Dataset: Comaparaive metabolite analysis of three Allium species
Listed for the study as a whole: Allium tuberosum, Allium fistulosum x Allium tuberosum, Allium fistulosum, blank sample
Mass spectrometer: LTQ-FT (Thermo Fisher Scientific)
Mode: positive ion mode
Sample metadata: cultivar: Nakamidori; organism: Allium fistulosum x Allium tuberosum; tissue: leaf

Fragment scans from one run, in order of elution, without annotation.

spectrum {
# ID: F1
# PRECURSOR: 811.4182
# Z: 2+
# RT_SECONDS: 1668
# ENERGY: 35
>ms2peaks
665.7402, 8
666.5065, 8
679.8274, 24
680.4777, 27
722.3973, 10
736.5861, 100
737.5015, 18
787.8316, 9
788.5209, 14
793.2391, 8
801.7506, 9
1065.5048, 7
1164.5154, 17
1165.5419, 9
}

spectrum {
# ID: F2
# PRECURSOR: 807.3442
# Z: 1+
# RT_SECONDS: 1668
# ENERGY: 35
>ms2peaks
379.2311, 12
447.9687, 11
510.5545, 11
585.5356, 13
612.8849, 72
627.1434, 22
644.6169, 17
645.2752, 100
763.2874, 11
774.3415, 12
775.4625, 41
781.1169, 36
788.1938, 12
789.0966, 24
}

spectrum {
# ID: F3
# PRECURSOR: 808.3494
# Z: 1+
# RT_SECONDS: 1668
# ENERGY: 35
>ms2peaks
396.4633, 21
492.1746, 16
581.5875, 17
609.8187, 15
616.3270, 22
622.7750, 15
646.2626, 63
662.5163, 31
761.2960, 23
776.2410, 35
780.4454, 100
789.3465, 49
790.3404, 37
791.4653, 98
}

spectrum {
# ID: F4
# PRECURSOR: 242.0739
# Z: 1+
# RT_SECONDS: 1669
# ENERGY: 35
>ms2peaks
149.0563, 18
157.1356, 21
167.1387, 23
168.9380, 17
185.0712, 22
200.8751, 59
204.0572, 30
206.2123, 42
210.2225, 19
214.0555, 25
220.1999, 17
221.8549, 100
224.2065, 85
233.0653, 73
}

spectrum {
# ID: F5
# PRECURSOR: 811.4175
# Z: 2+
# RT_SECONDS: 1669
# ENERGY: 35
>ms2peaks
665.7369, 10
666.4535, 16
680.0437, 80
681.0034, 14
722.6625, 24
736.3041, 92
737.0832, 100
788.1344, 31
793.6219, 10
801.7047, 11
1065.4631, 11
1164.5652, 23
1165.5234, 16
1221.5077, 11
}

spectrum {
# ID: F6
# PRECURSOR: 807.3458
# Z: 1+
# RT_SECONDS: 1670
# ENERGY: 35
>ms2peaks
531.1556, 6
591.0167, 7
613.2033, 26
634.5593, 11
645.2529, 100
712.6376, 10
713.5098, 6
725.8864, 12
763.0028, 6
768.6884, 10
774.3077, 8
775.2062, 44
780.6804, 7
792.4479, 13
}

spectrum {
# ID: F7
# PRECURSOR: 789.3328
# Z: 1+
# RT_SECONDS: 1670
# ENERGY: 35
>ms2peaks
606.2073, 2
627.2716, 3
634.2053, 5
635.2389, 19
636.2676, 22
666.4019, 17
667.2612, 42
668.3210, 52
695.2698, 5
721.2200, 3
739.3704, 5
753.2522, 5
757.1780, 100
771.2404, 3
}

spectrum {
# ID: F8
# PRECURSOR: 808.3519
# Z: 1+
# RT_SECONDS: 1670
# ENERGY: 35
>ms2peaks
492.3903, 14
583.2391, 16
614.1451, 20
646.1578, 57
680.3572, 21
737.0165, 17
776.3993, 27
780.3177, 100
789.1650, 16
790.2671, 25
791.4833, 64
792.2935, 24
793.1423, 27
793.9684, 15
}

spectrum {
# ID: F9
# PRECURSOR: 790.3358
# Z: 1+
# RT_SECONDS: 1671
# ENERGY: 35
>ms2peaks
634.4402, 7
635.3718, 18
636.2898, 24
637.2798, 16
666.2464, 12
667.2206, 52
668.2380, 82
669.2609, 38
739.2161, 6
740.2426, 7
753.2473, 5
754.2165, 5
757.2100, 100
758.2042, 98
}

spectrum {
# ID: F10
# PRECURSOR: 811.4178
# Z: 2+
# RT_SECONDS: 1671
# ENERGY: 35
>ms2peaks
666.0204, 23
679.8013, 49
680.5023, 52
722.6710, 21
736.3039, 96
737.0641, 100
787.8326, 13
788.4531, 15
793.5816, 13
801.7133, 12
1065.4800, 13
1164.4508, 30
1165.5088, 19
1221.5493, 11
}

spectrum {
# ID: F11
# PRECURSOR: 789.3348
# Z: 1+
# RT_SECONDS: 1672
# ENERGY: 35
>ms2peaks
594.3590, 1
606.1663, 1
634.2352, 6
635.2808, 9
636.3145, 10
666.2401, 12
667.1998, 26
668.2267, 30
695.2949, 2
721.2720, 2
739.1934, 5
753.1336, 3
757.2132, 100
771.1921, 2
}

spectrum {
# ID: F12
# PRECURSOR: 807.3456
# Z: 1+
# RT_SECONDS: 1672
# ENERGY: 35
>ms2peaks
602.0572, 14
611.0396, 14
613.2803, 24
632.6852, 18
643.3980, 25
645.0824, 100
653.5776, 12
761.6107, 20
774.6713, 38
775.3350, 14
783.0700, 17
789.3862, 16
790.3628, 15
795.1089, 21
}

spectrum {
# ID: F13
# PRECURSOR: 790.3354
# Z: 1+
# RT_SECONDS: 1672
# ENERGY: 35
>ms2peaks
634.1098, 6
635.2317, 9
636.2715, 12
637.3057, 4
666.2439, 11
667.2258, 27
668.2495, 35
669.3550, 12
739.2484, 5
740.3671, 3
753.2155, 3
757.2114, 100
758.2200, 57
771.2925, 2
}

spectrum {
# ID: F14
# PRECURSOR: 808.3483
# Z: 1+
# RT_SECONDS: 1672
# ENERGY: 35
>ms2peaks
396.0858, 21
645.3081, 21
646.2624, 16
680.4803, 86
697.5071, 43
761.6796, 16
766.5541, 21
767.7818, 37
769.0226, 24
775.0696, 27
776.1146, 43
780.3074, 100
790.2957, 44
791.3543, 74
}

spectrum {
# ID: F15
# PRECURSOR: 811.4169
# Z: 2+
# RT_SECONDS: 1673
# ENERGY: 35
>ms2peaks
666.5472, 8
680.0979, 51
681.0752, 8
722.6495, 12
736.6000, 100
737.4901, 20
787.8961, 8
788.6017, 12
793.4551, 9
801.6638, 6
1065.5039, 9
1164.5608, 17
1165.6111, 11
1221.6177, 6
}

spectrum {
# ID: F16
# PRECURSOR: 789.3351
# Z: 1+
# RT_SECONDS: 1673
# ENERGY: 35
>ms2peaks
620.2498, 1
621.1613, 1
634.1610, 5
635.2867, 4
636.3369, 5
666.2065, 11
667.2429, 11
668.2173, 11
721.2141, 2
739.3806, 5
757.1931, 100
771.2792, 2
}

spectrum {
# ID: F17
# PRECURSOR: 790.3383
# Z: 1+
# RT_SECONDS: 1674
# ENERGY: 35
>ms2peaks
621.2126, 2
634.1767, 6
635.2711, 6
636.2943, 7
637.3733, 2
666.2243, 13
667.2383, 17
668.2632, 18
669.3065, 6
739.2628, 5
740.4048, 3
757.2259, 100
758.3138, 56
771.2702, 2
}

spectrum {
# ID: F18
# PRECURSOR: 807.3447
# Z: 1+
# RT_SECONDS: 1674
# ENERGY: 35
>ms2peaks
527.6183, 11
584.5423, 19
609.3092, 10
644.9479, 14
654.3620, 20
681.2479, 13
716.9340, 10
739.0402, 9
757.2941, 10
774.1330, 23
775.1941, 100
775.8832, 9
777.3708, 18
789.2737, 13
}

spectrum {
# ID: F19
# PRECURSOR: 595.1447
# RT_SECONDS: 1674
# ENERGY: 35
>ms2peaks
287.0994, 100
291.0314, 12
309.1039, 66
383.2253, 30
389.1614, 26
397.4050, 19
434.1193, 55
509.2032, 88
550.3985, 15
551.1191, 43
563.2535, 17
576.7197, 26
577.4895, 17
578.6616, 11
}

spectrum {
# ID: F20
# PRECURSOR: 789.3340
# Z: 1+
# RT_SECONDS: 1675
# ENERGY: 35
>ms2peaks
620.4000, 1
621.1733, 1
634.2045, 6
635.2672, 2
636.2842, 2
666.2048, 12
667.2026, 6
668.1967, 6
721.1453, 1
739.2574, 5
757.2535, 100
771.1735, 2
}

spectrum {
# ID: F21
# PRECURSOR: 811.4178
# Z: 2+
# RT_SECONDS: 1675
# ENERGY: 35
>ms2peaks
666.0266, 16
680.0802, 47
681.0714, 11
722.7040, 16
736.5949, 100
737.5723, 17
787.8494, 9
788.6081, 11
793.4749, 9
801.7291, 8
1065.5308, 7
1164.5741, 15
1165.5254, 10
1221.5612, 7
}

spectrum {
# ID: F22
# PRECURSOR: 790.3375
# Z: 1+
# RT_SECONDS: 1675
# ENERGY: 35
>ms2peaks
621.2742, 2
634.1683, 6
635.2250, 4
636.2700, 2
637.4075, 1
666.2249, 13
667.2585, 11
668.2476, 9
669.2519, 2
739.2996, 4
740.2897, 2
757.2337, 100
758.2396, 57
771.2451, 2
}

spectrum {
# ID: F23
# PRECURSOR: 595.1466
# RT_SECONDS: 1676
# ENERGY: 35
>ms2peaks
287.0750, 100
291.0494, 10
309.0463, 98
329.1113, 8
383.0811, 21
434.2832, 42
509.1441, 30
548.9492, 8
549.9492, 10
551.0473, 28
576.5937, 12
577.2668, 22
579.2858, 13
582.6392, 10
}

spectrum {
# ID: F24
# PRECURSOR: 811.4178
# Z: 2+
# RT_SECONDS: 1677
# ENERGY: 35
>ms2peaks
665.8212, 8
666.4802, 8
680.0829, 46
680.9851, 10
722.4274, 10
723.2203, 9
736.5815, 100
737.4810, 19
787.8489, 9
788.6298, 12
1065.4994, 9
1164.5355, 18
1165.4822, 11
1221.6184, 8
}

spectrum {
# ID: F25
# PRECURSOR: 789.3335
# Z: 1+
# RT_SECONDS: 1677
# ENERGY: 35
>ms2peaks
621.1795, 1
634.1918, 5
635.3431, 1
636.3383, 1
666.2137, 11
667.2468, 3
668.3500, 3
721.3134, 1
729.3470, 1
739.3076, 4
757.1955, 100
}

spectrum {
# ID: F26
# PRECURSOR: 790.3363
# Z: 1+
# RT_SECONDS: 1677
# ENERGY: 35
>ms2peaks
621.2206, 1
622.1948, 2
634.1602, 5
635.2742, 3
636.3130, 2
666.2604, 14
667.2499, 9
668.2465, 5
669.3154, 2
739.2089, 4
740.3374, 4
757.2787, 100
758.2238, 68
771.2966, 2
}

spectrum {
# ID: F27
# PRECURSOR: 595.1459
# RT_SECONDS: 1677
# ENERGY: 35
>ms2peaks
195.1282, 9
287.0564, 84
291.0962, 9
308.9734, 100
383.3667, 23
395.1669, 9
397.3536, 18
422.0381, 10
434.2225, 23
508.9894, 10
550.9418, 16
557.7021, 9
576.2612, 19
577.0783, 25
}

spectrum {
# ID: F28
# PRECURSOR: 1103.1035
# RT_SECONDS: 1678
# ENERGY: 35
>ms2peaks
665.1995, 44
666.3472, 75
822.4812, 32
823.2516, 30
893.4052, 47
922.0410, 22
971.3132, 21
980.5271, 66
981.5339, 26
1020.2123, 64
1044.4043, 31
1057.8594, 100
1076.7397, 69
1084.5830, 40
}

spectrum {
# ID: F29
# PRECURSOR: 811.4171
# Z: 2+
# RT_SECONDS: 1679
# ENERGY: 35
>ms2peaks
665.8339, 8
666.5677, 8
680.0374, 47
681.0270, 9
722.6004, 12
736.5771, 100
737.5515, 22
788.1967, 16
793.6891, 7
801.6943, 7
1065.5283, 8
1164.5798, 16
1165.5522, 10
1221.5844, 5
}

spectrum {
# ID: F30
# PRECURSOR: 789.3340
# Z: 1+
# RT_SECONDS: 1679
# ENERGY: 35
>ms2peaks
621.0953, 1
634.2498, 5
635.2788, 1
636.3496, 1
666.2148, 12
667.1928, 3
668.2655, 2
721.3417, 1
739.3641, 5
745.1492, 1
757.2068, 100
771.4203, 1
}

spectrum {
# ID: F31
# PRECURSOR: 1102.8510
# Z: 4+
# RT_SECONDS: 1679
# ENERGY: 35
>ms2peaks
666.2949, 33
980.4414, 35
1020.1084, 42
1057.8947, 44
1076.8119, 30
1137.5183, 52
1172.6125, 59
1190.1238, 51
1233.9346, 50
1240.0103, 48
1282.7273, 70
1331.7258, 59
1369.4149, 100
1412.2638, 75
}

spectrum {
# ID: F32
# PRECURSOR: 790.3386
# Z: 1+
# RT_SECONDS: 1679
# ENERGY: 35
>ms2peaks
620.7969, 2
634.1745, 3
635.2115, 6
637.2892, 2
666.1796, 9
667.2114, 14
668.1788, 5
669.1730, 3
739.3915, 2
740.3315, 3
746.2132, 2
754.1704, 2
757.2538, 57
758.2244, 100
}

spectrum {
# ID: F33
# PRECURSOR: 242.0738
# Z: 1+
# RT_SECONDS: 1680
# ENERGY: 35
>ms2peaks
95.0286, 9
102.0575, 12
168.2112, 19
170.1620, 13
183.0416, 10
185.1972, 30
199.0324, 18
201.1175, 29
206.0376, 16
207.2091, 9
218.8070, 14
224.1211, 100
225.1532, 12
232.8441, 21
}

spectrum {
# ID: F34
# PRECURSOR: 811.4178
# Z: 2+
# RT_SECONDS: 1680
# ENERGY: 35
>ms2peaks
666.0430, 14
680.0899, 45
681.1026, 7
722.6720, 12
736.5779, 100
737.5762, 14
788.1882, 16
793.5981, 6
801.7048, 7
1065.4301, 7
1164.5742, 16
1165.5532, 9
1221.5922, 6
1222.6143, 5
}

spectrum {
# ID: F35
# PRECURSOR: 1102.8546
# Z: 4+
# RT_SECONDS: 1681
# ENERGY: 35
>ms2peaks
980.4786, 28
1057.7324, 36
1077.0172, 36
1137.7278, 48
1166.6106, 27
1172.4700, 48
1190.3223, 46
1196.2291, 32
1233.9156, 43
1239.9955, 65
1282.7322, 100
1331.8076, 66
1369.3785, 86
1412.1118, 72
}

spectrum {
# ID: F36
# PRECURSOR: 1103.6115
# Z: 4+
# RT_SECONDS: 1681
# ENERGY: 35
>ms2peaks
980.4983, 26
1020.2567, 25
1058.0747, 40
1077.0653, 27
1138.1158, 50
1172.5804, 30
1173.2419, 30
1190.4556, 36
1191.0974, 23
1240.4490, 49
1283.1577, 88
1332.3363, 65
1369.8910, 100
1412.6544, 75
}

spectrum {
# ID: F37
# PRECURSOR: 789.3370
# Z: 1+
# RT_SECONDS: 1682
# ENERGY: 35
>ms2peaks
565.0286, 3
594.3614, 3
634.2344, 5
636.1588, 4
666.2367, 10
667.2134, 4
668.2141, 5
703.1190, 2
721.3092, 2
739.3013, 5
745.1551, 7
753.2877, 7
757.2949, 100
771.2097, 5
}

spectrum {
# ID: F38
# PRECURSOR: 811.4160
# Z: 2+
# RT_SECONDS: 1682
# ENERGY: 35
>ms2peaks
666.0954, 23
680.1155, 82
681.0867, 12
722.6127, 21
736.3166, 93
737.0140, 100
788.1392, 35
793.2611, 12
801.6930, 10
1065.4492, 13
1164.5623, 28
1165.5684, 15
1221.5288, 8
1222.5632, 8
}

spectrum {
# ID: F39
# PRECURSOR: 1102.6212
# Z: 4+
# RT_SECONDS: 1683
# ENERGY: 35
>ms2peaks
980.4336, 31
1020.2067, 38
1058.1510, 40
1137.6580, 43
1172.7100, 76
1190.3232, 53
1196.4813, 40
1233.9264, 31
1234.6796, 24
1240.0439, 60
1282.7426, 86
1331.8595, 77
1369.5880, 100
1412.3844, 54
}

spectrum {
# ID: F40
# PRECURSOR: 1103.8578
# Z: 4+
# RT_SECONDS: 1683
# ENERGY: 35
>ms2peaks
1020.5598, 24
1058.3805, 58
1077.4540, 38
1138.1858, 45
1173.0050, 54
1190.8582, 69
1196.8949, 26
1234.8068, 27
1240.6501, 58
1283.1191, 83
1283.7373, 32
1332.3879, 60
1370.1241, 100
1412.7670, 85
}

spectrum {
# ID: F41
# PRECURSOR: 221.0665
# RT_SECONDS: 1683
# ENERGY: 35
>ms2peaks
111.9913, 27
114.1117, 50
144.0025, 63
147.1102, 70
174.9865, 77
176.9706, 80
179.0750, 16
188.9980, 16
190.0129, 21
191.1826, 25
193.1065, 91
203.1614, 100
205.1852, 17
206.0686, 60
}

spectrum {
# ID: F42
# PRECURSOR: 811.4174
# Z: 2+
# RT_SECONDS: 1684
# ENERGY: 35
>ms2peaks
666.0640, 11
680.1117, 50
681.0696, 9
722.3163, 6
722.9930, 10
727.6755, 7
736.5951, 100
737.5738, 17
788.1218, 18
793.1652, 8
1065.4375, 7
1164.5824, 17
1165.5225, 11
1221.5693, 7
}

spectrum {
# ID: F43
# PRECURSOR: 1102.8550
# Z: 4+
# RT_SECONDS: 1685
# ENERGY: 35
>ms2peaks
823.3584, 20
971.6367, 27
1058.1559, 67
1077.1118, 49
1137.7710, 50
1172.9062, 65
1190.5590, 92
1233.8982, 20
1234.5483, 24
1240.3376, 52
1283.0303, 100
1332.0519, 57
1369.8990, 73
1412.6562, 82
}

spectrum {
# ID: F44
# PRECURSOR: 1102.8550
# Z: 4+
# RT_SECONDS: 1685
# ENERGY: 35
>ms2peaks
665.3516, 78
666.4464, 91
1057.7529, 53
1076.6311, 62
1084.5837, 45
1137.4753, 62
1172.5062, 56
1190.3059, 56
1233.8945, 75
1239.9241, 70
1282.6375, 100
1331.5856, 75
1369.3512, 89
1411.9976, 73
}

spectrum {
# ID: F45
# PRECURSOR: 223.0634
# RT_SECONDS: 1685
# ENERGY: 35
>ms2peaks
207.0602, 100
208.9590, 7
}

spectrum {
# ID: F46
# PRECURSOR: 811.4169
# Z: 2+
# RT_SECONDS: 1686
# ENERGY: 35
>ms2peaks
666.0906, 21
680.1121, 84
680.9938, 18
722.7011, 18
727.8013, 9
736.4214, 100
737.0527, 83
787.8464, 12
788.4601, 15
793.1621, 12
801.7787, 12
1065.4895, 10
1164.5731, 26
1165.6028, 13
}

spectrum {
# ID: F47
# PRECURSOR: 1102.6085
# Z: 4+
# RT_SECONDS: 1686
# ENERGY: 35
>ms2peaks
980.4868, 35
1020.3092, 33
1058.0112, 60
1077.0042, 35
1138.0776, 36
1166.8552, 35
1172.9543, 57
1190.6008, 45
1234.0081, 41
1240.3337, 55
1282.9247, 100
1331.9448, 67
1369.9043, 62
1412.1979, 44
}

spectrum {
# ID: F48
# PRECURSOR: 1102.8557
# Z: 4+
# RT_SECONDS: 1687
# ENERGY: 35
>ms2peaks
665.2235, 40
666.3206, 52
980.4646, 32
1019.8580, 49
1057.7562, 46
1076.7959, 37
1137.2897, 37
1172.3622, 61
1190.1580, 53
1233.7885, 30
1239.7378, 48
1282.5311, 99
1369.1888, 71
1411.8773, 100
}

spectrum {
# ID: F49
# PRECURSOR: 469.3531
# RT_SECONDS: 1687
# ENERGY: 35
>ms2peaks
288.9742, 13
301.2768, 13
338.7657, 24
352.9779, 23
369.7148, 13
422.9814, 14
425.1097, 45
426.0419, 17
446.7965, 16
451.0339, 100
452.8710, 53
453.9225, 51
457.1371, 17
459.8746, 13
}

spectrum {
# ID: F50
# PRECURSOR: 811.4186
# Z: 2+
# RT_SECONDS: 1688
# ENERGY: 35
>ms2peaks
666.1373, 26
680.0895, 75
681.0135, 17
722.7037, 23
736.3309, 98
737.0706, 100
788.0761, 33
793.5247, 13
802.0851, 12
1065.5029, 13
1164.5554, 27
1165.5420, 17
1221.5513, 11
1222.6041, 9
}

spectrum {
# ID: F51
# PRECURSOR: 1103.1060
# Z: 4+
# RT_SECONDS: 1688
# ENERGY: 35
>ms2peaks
823.0614, 34
980.6392, 36
1057.9569, 47
1077.2249, 43
1137.7435, 41
1172.9528, 46
1190.4023, 49
1234.0026, 26
1239.7605, 42
1240.3606, 47
1282.7274, 83
1332.0018, 49
1369.5323, 100
1412.2495, 64
}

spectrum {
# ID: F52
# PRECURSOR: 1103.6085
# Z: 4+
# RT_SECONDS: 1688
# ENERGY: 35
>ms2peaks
980.4167, 28
1058.2477, 55
1077.3854, 22
1137.9827, 46
1173.0171, 64
1190.8446, 51
1196.6660, 29
1234.0496, 23
1234.8574, 25
1240.2651, 67
1283.2124, 100
1332.2117, 61
1369.8842, 89
1412.5912, 60
}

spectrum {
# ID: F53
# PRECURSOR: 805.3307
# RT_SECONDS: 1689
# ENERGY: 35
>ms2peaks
325.1919, 1
458.3016, 1
487.2217, 1
490.2722, 2
611.1734, 45
643.1218, 50
737.3781, 1
745.2134, 1
755.2053, 1
773.2156, 100
}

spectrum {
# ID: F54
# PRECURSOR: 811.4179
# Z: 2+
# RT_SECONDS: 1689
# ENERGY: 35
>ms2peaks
666.1353, 14
679.8331, 30
680.5568, 30
722.6467, 12
736.5693, 100
737.4684, 18
788.1456, 18
789.1617, 5
793.1835, 8
801.6638, 5
1065.5066, 8
1164.5583, 18
1165.5295, 10
1221.6782, 7
}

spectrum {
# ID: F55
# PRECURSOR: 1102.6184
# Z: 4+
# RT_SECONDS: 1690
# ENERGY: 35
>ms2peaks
980.5525, 21
1020.1267, 22
1057.8220, 52
1076.8918, 27
1137.6395, 51
1172.6484, 78
1190.3812, 38
1196.3379, 26
1233.9314, 39
1240.0652, 44
1282.7312, 100
1331.8708, 66
1369.4840, 84
1412.2135, 62
}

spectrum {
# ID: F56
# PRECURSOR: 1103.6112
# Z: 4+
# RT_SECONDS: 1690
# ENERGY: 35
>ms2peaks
980.4883, 21
1058.4346, 37
1077.2732, 33
1138.1045, 42
1167.1597, 27
1172.9368, 44
1190.5718, 57
1196.7241, 23
1234.8918, 20
1240.4948, 26
1283.2123, 91
1332.2751, 54
1369.9237, 100
1412.6407, 81
}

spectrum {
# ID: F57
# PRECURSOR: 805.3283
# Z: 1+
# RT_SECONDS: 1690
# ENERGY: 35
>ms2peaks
299.1849, 1
325.1577, 2
357.2402, 1
458.2148, 2
477.9662, 1
490.2805, 2
611.1462, 49
643.1161, 55
737.2646, 2
773.2692, 100
}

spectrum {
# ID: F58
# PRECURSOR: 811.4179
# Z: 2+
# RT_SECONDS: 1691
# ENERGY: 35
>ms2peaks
666.0681, 11
680.1087, 55
681.0559, 8
722.4687, 7
723.1430, 7
736.6159, 100
737.5122, 22
788.1409, 20
793.1262, 8
794.0948, 6
1065.4583, 7
1164.5300, 14
1165.5442, 11
1221.5365, 7
}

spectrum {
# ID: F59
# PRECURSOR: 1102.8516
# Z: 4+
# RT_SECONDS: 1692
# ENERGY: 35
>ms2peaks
980.4409, 31
1020.3492, 28
1058.0138, 68
1077.1970, 38
1137.8347, 60
1166.8279, 23
1172.8352, 69
1190.5852, 65
1234.0140, 26
1240.2628, 64
1282.9790, 93
1331.9877, 69
1369.8029, 100
1412.4154, 80
}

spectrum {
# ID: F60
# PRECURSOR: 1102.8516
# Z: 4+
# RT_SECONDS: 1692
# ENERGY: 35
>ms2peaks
665.3016, 68
666.3729, 100
980.4462, 32
1057.7041, 85
1076.8826, 43
1084.6941, 51
1172.3011, 56
1190.1154, 66
1233.8727, 56
1239.4985, 32
1282.1617, 38
1331.4547, 36
1369.2173, 92
1411.8051, 51
}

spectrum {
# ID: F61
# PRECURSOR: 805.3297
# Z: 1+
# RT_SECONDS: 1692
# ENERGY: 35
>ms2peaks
299.1298, 1
325.1512, 1
357.1305, 1
458.3011, 1
490.1824, 3
611.2562, 48
643.2063, 52
737.2552, 2
755.2813, 2
773.2482, 100
}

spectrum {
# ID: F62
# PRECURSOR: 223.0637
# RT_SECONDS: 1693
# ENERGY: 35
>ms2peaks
207.0667, 100
209.1096, 6
}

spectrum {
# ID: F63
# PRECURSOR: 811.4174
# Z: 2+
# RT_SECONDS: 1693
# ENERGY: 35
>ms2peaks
666.1033, 16
680.0734, 73
681.0829, 17
722.4562, 12
723.1502, 11
736.3156, 73
737.0695, 100
788.1516, 29
793.7010, 18
801.7717, 10
1065.5227, 12
1164.5343, 26
1165.6229, 16
1221.5508, 9
}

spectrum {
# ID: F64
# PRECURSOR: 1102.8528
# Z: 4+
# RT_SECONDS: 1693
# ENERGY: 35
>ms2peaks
980.4788, 43
1020.2021, 34
1057.8289, 53
1076.9033, 26
1137.3379, 29
1172.7288, 50
1190.3445, 55
1233.9835, 50
1239.5684, 29
1240.2477, 37
1282.6899, 76
1331.8553, 51
1369.5438, 100
1412.1056, 75
}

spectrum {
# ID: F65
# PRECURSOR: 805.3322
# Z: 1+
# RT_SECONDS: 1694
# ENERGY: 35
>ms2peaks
287.1672, 2
325.2047, 1
458.1559, 2
490.2617, 3
611.2747, 46
642.5888, 2
643.2872, 47
737.2948, 2
745.3505, 2
755.2850, 1
773.2042, 100
}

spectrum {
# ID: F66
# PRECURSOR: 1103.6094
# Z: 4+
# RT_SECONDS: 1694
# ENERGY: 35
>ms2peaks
1058.1787, 61
1077.4260, 30
1137.7432, 35
1172.7603, 32
1173.3912, 37
1190.7671, 49
1234.4304, 37
1240.1479, 38
1240.7715, 29
1282.7839, 53
1283.3962, 49
1332.4261, 53
1369.8309, 100
1412.6718, 67
}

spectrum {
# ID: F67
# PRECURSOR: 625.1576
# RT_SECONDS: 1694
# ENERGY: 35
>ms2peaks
177.0628, 9
195.1301, 5
287.1896, 44
321.1772, 9
339.0394, 49
381.3068, 17
395.1874, 15
413.2518, 55
415.3312, 11
448.3025, 6
593.4904, 12
606.5759, 17
607.2842, 100
608.2944, 6
}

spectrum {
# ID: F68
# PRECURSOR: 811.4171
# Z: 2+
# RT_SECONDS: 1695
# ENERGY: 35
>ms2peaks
666.0145, 15
680.0903, 43
681.0302, 10
722.2808, 7
723.0657, 8
736.5779, 100
737.4874, 19
788.0711, 17
788.8882, 7
793.3121, 8
1065.4493, 9
1164.5798, 16
1165.5576, 10
1221.5865, 8
}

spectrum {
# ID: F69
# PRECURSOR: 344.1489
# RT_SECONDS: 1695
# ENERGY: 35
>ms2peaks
145.0112, 7
177.0435, 100
}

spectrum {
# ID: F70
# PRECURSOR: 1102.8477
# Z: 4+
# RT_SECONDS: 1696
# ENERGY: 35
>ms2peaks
648.3540, 27
665.2786, 62
666.3480, 100
980.5579, 26
1057.6415, 49
1137.3699, 39
1172.4976, 75
1190.0383, 35
1233.8611, 25
1239.7074, 32
1282.4355, 52
1331.5868, 25
1369.1122, 34
1411.8759, 38
}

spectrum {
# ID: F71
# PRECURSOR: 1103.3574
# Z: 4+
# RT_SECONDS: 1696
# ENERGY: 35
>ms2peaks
1020.4666, 35
1057.9491, 38
1076.6912, 37
1137.7703, 42
1172.9355, 57
1190.5204, 84
1196.5729, 42
1233.9159, 34
1240.0869, 38
1282.5974, 40
1283.2753, 69
1331.7494, 73
1369.5642, 100
1412.4037, 60
}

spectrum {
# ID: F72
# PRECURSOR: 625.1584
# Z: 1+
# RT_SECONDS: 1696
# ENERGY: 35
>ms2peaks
177.1261, 4
287.1564, 36
321.1291, 4
339.1135, 37
381.3040, 12
395.2839, 12
412.3992, 7
413.2353, 49
415.2632, 7
436.2777, 4
593.3212, 9
606.5020, 8
607.2669, 100
608.4164, 8
}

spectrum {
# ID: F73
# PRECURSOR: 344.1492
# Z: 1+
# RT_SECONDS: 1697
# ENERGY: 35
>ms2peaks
145.1082, 6
177.0600, 100
}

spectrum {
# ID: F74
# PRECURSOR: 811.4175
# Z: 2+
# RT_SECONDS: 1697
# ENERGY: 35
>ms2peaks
665.7552, 6
680.0663, 46
681.0421, 8
722.3527, 8
723.0584, 8
736.5856, 100
737.4935, 22
787.8680, 12
788.5363, 11
793.2361, 7
1065.4623, 7
1164.5393, 16
1165.5371, 9
1221.5636, 7
}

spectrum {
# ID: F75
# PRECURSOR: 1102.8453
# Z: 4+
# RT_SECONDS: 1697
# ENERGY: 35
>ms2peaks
665.3553, 32
666.2617, 37
980.4468, 44
1020.0950, 32
1057.8069, 71
1137.6060, 70
1172.6398, 78
1190.3263, 76
1233.9309, 34
1239.9885, 56
1282.6721, 100
1331.7249, 63
1369.3473, 100
1412.2657, 83
}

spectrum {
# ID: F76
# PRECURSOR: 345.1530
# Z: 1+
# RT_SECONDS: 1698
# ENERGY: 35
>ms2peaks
145.0437, 7
146.1335, 4
177.0630, 100
178.0674, 67
}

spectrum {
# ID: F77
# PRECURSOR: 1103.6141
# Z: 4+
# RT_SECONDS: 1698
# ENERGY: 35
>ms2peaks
971.5002, 20
980.4480, 23
1020.2949, 17
1058.1975, 46
1077.1976, 44
1137.9358, 46
1172.9802, 69
1190.8793, 48
1234.0055, 20
1240.2928, 43
1283.2803, 100
1332.0992, 50
1369.9292, 95
1412.6375, 67
}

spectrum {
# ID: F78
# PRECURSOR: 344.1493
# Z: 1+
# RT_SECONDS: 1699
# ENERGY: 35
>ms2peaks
145.0522, 7
177.0515, 100
}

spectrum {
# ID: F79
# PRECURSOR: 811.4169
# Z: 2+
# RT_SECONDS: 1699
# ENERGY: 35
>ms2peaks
666.1285, 16
680.0814, 56
680.9561, 10
722.3236, 7
723.1021, 12
736.5723, 100
737.5140, 24
788.1445, 27
793.4621, 16
1065.4924, 8
1066.5165, 6
1164.5359, 17
1165.5682, 14
1221.4741, 6
}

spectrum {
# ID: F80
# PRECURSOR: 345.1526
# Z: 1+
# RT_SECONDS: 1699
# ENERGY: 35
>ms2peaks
145.0342, 7
146.1153, 4
177.0702, 100
178.0897, 77
}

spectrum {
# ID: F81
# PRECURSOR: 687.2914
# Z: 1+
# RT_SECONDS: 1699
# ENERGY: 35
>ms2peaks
326.2175, 2
344.0447, 100
515.4531, 1
529.3956, 2
541.2963, 2
558.3930, 6
569.2487, 1
641.4667, 2
651.3741, 2
655.0478, 1
667.9147, 2
668.8687, 4
669.5139, 3
671.2917, 2
}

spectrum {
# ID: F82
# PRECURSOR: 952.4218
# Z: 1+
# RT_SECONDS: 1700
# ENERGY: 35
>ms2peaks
608.2375, 2
609.3380, 3
722.2800, 4
739.6856, 4
740.4334, 3
757.4735, 10
758.2634, 19
796.1591, 3
797.2030, 6
828.4381, 3
829.3184, 9
902.2327, 2
919.4280, 20
920.2320, 100
}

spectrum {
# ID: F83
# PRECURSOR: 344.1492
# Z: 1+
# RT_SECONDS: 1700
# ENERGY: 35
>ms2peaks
145.1087, 6
177.0863, 100
}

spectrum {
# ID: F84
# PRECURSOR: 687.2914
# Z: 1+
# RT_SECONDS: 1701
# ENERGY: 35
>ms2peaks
343.0752, 2
344.2091, 100
370.1666, 1
430.9197, 1
483.3248, 1
519.2620, 1
536.9265, 1
558.2349, 3
582.7531, 1
589.3526, 2
664.7592, 1
668.8452, 1
}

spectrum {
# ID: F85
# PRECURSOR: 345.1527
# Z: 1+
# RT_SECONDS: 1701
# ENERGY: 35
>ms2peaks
145.0173, 7
146.0118, 2
177.0500, 100
178.0405, 42
}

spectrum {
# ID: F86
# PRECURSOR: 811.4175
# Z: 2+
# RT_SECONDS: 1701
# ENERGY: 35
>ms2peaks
666.0468, 21
679.7962, 43
680.5487, 51
722.6087, 25
736.3082, 97
737.0245, 100
787.8289, 16
788.4619, 16
793.1256, 12
801.8040, 12
1065.4951, 13
1164.5360, 26
1165.5621, 18
1221.5664, 9
}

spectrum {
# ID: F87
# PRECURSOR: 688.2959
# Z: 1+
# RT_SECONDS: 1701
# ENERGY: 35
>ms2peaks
344.1867, 100
345.1565, 41
429.1786, 2
530.2369, 2
548.3265, 3
558.2881, 2
559.2081, 5
618.7355, 2
638.9768, 1
641.7867, 2
656.2307, 1
657.5585, 2
661.6528, 2
670.2045, 6
}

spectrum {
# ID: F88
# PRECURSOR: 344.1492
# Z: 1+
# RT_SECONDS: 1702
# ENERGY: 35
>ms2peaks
145.0299, 7
177.0562, 100
}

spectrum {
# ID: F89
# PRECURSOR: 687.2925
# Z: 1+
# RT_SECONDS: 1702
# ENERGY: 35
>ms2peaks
344.1453, 100
445.0009, 1
558.3642, 2
668.2246, 2
669.3347, 1
}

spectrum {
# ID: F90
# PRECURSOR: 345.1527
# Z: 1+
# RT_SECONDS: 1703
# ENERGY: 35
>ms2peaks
145.0622, 6
146.1244, 5
177.0476, 100
178.0732, 68
}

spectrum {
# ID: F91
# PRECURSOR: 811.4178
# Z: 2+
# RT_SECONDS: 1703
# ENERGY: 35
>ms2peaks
665.8166, 7
666.5087, 7
680.0938, 54
681.0363, 7
722.6130, 14
736.5847, 100
737.4727, 20
788.1508, 19
793.5842, 8
801.7526, 7
1065.4954, 7
1164.5927, 17
1165.5341, 9
1221.5717, 7
}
